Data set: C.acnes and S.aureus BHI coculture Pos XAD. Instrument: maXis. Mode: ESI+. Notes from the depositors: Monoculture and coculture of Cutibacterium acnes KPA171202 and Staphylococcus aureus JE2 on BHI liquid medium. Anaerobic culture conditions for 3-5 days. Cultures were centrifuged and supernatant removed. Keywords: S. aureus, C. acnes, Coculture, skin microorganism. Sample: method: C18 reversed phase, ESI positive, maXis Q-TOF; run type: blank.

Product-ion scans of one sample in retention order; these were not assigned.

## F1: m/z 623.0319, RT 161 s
289.945 7
331.954 11
351.959 9
393.969 23
413.976 17
415.972 14
455.987 22
475.993 21
477.989 45
478.988 6
540.005 100
541.008 10
558.016 35
623.032 87

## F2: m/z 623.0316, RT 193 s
289.942 9
331.954 12
351.961 9
393.970 23
413.978 17
415.973 14
455.986 19
457.984 8
475.993 23
477.989 41
540.006 100
541.009 11
558.017 35
623.032 94

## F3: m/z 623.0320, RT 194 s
289.945 6
331.952 13
351.959 8
393.970 22
413.975 14
415.972 14
455.989 17
457.984 6
475.994 21
477.989 38
540.006 100
541.005 12
558.017 31
623.032 92

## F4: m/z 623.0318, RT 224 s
331.951 12
351.960 8
353.956 6
393.970 25
413.975 16
415.971 16
455.988 20
457.984 8
475.992 23
477.988 38
540.006 100
541.009 13
558.016 33
623.032 98

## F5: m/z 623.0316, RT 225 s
289.944 7
331.954 14
351.959 9
393.970 20
413.975 15
415.972 13
455.986 18
457.983 7
475.993 19
477.989 38
540.005 94
541.008 11
558.015 32
623.032 100

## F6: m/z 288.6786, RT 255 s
110.047 6
110.072 74
111.079 15
116.070 44
163.103 7
178.132 36
179.139 7
183.148 11
206.125 8
211.141 9
223.154 100
224.156 11
251.149 67
252.152 15

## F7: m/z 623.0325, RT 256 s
289.942 8
331.953 12
351.961 6
393.970 20
413.977 13
415.973 12
455.986 18
457.983 6
475.993 25
477.989 39
540.007 100
541.012 11
558.015 33
623.033 94

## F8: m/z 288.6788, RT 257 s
110.071 96
116.071 34
138.066 8
166.060 4
178.133 43
179.136 6
183.148 7
206.129 5
223.154 100
224.157 13
234.126 4
251.150 65
252.155 9

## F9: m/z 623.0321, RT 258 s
289.943 7
331.953 13
351.962 10
393.970 25
413.975 16
415.970 15
455.987 22
457.986 7
475.994 22
477.988 38
540.006 100
541.007 11
558.018 30
623.032 96

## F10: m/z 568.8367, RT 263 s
213.087 16
226.118 22
230.113 100
231.116 9
339.198 7
468.247 8

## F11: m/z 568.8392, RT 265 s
129.102 6
213.087 15
226.119 18
230.112 100
231.114 10
339.202 12
356.218 5
468.246 21
469.247 6
553.331 7

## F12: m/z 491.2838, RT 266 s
136.074 43
152.056 9
156.078 5
168.106 6
183.143 6
191.082 5
226.156 5
229.107 6
229.152 100
230.157 30
235.142 9
268.913 6
407.159 5
413.132 5

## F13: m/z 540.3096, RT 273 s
110.070 8
155.118 6
167.119 7
171.113 7
183.110 7
200.139 63
201.144 9
215.139 100
228.128 9
294.185 7
409.243 13
493.278 12
519.305 6
537.306 24

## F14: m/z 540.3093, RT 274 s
120.080 9
141.100 10
155.120 14
183.114 10
195.113 14
200.139 100
215.140 79
228.134 14
235.093 9
280.203 11
365.222 10
409.244 12
523.284 9
537.312 9

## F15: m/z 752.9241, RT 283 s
197.135 10
215.139 100
229.155 14
230.111 11
244.127 12
316.185 18
331.161 10
340.162 28
453.247 20
489.230 10
636.344 12
653.358 20
654.359 17
655.369 11

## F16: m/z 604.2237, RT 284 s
129.103 6
156.075 6
159.096 6
183.089 27
184.076 63
188.071 6
199.074 6
229.096 100
230.101 15
241.083 8
244.129 6
255.114 8
259.094 12
277.098 5

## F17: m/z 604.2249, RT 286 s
183.090 19
184.075 45
185.078 10
188.065 6
229.096 100
230.102 8
241.081 6
255.111 10
257.093 6
259.087 8

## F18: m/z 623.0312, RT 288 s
289.943 8
331.954 14
351.959 12
393.968 23
413.976 11
415.972 13
455.986 18
457.982 8
475.994 26
477.988 43
540.006 100
541.008 12
558.015 35
623.032 95

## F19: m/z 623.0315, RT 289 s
289.942 11
331.954 12
351.958 8
393.971 22
413.976 15
415.972 13
455.986 18
457.982 8
475.993 19
477.990 41
540.006 100
541.009 11
558.018 29
623.032 93

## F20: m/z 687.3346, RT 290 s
120.079 10
147.081 8
157.103 8
167.080 9
186.118 8
212.101 18
217.085 14
229.153 100
230.108 8
230.156 10
343.198 13
440.248 29
534.221 17
647.298 11

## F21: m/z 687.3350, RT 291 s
167.078 6
184.108 5
189.086 5
212.102 22
217.079 18
229.154 100
230.113 4
230.156 8
288.124 5
309.136 5
440.253 15
441.252 5
534.221 7

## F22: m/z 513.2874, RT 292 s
171.150 11
195.108 10
199.143 12
209.097 7
217.133 9
227.101 16
245.113 100
246.123 7
342.181 20
343.183 6
358.220 5
427.257 10
455.268 12
472.286 12

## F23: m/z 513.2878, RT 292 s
171.149 39
195.113 6
199.141 15
209.092 8
217.133 12
227.102 9
245.113 100
246.115 7
342.181 26
358.209 7
375.242 6
427.272 8
455.266 23
472.286 13

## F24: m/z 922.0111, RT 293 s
199.109 4
204.086 4
223.166 4
229.117 4
230.114 7
244.128 6
245.106 4
256.100 4
274.092 12
366.135 4
374.193 4
640.155 3
789.999 3
922.013 100

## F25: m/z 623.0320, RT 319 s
331.953 12
351.959 8
353.953 7
393.969 22
413.976 16
415.972 13
455.987 20
457.982 7
475.993 24
477.990 38
540.006 100
541.008 13
558.016 34
623.033 95

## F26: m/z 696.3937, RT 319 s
132.099 7
148.062 20
186.120 8
200.136 15
228.142 11
229.156 9
230.115 9
245.113 100
246.122 10
325.194 10
342.183 21
583.322 13
584.330 19
638.344 16

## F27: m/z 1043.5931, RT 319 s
204.084 14
230.105 6
245.113 100
246.117 10
274.075 7
292.100 7
366.141 13
528.278 9
583.319 21
657.236 7
682.397 6
827.433 26
828.437 14
829.444 8

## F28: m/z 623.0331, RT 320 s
289.943 8
331.954 11
351.958 8
393.972 22
413.977 13
415.973 13
455.987 24
457.985 7
475.995 20
477.988 39
540.006 100
541.009 10
558.017 37
623.033 100

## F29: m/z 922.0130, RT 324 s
120.081 5
155.082 4
185.163 5
186.122 4
213.085 5
229.151 7
230.115 4
245.109 8
274.088 10
292.099 5
428.264 5
455.217 4
529.283 4
922.009 100

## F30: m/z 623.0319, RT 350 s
289.942 8
331.953 15
351.960 12
393.971 24
413.977 16
415.973 13
455.986 22
457.985 6
475.990 23
477.989 41
540.006 100
541.007 12
558.017 33
623.031 88
